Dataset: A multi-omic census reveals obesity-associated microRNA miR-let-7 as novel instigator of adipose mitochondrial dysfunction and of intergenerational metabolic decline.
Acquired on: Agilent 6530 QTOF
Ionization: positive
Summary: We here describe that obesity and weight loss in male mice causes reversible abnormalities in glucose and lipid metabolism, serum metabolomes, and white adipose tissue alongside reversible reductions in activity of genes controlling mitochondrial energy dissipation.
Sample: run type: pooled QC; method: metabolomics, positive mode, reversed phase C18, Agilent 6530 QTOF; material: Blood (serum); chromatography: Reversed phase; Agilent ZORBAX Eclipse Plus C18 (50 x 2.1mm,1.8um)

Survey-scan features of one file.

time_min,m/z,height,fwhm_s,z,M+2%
9.70,146.475,6.3e2,14,-,-
9.70,108.504,5.8e2,17,-,-
9.74,259.893,1.7e3,16,-,-
9.74,123.966,1.5e3,19,-,-
9.74,404.814,1.3e3,17,-,-
9.74,302.903,1.0e3,14,-,-
9.74,524.372,1.0e3,22,-,-
9.74,125.461,9.2e2,12,-,-
9.74,104.960,8.7e2,24,-,-
9.74,98.076,8.5e2,17,-,-
9.74,152.480,7.7e2,12,-,-
9.74,107.956,6.5e2,18,-,-
9.78,305.896,8.7e2,16,-,-
9.78,151.094,7.8e2,16,-,-
9.78,262.002,6.4e2,19,-,-
9.78,420.791,5.8e2,12,-,-
9.78,95.502,5.0e2,18,-,-
9.78,341.918,3.5e2,13,-,-
9.82,137.967,1.4e3,22,-,-
9.82,106.962,5.3e2,21,-,-
9.86,126.974,1.5e3,13,-,-
9.86,363.794,1.3e3,19,-,-
9.86,355.878,8.7e2,18,-,-
9.86,160.108,7.7e2,11,-,-
9.86,187.978,5.6e2,11,-,-
9.90,236.938,1.6e3,16,-,-
9.90,138.479,6.7e2,10,-,-
9.90,206.917,5.6e2,10,-,-
9.90,339.895,5.6e2,16,-,-
9.90,128.069,4.6e2,6,-,-
9.92,276.900,1.0e3,4,-,-
9.92,313.921,8.3e2,4,-,-
9.92,115.077,6.8e2,11,-,-
9.95,263.872,9.0e2,9,-,-
9.95,116.071,7.9e2,9,-,-
9.95,227.122,6.0e2,4,-,-
9.95,288.182,4.7e2,7,-,-
9.95,347.821,5.5e2,2,-,-
9.95,217.952,5.3e2,10,-,-
9.95,550.008,5.1e2,4,-,-
9.96,152.034,6.7e2,3,-,-
9.96,148.962,4.6e2,15,-,-
9.96,61.072,4.4e2,3,-,-
9.96,202.952,5.8e2,8,-,-
9.96,248.948,4.2e2,1,-,-
9.97,185.985,8.2e2,4,-,-
9.97,64.104,5.6e2,3,-,-
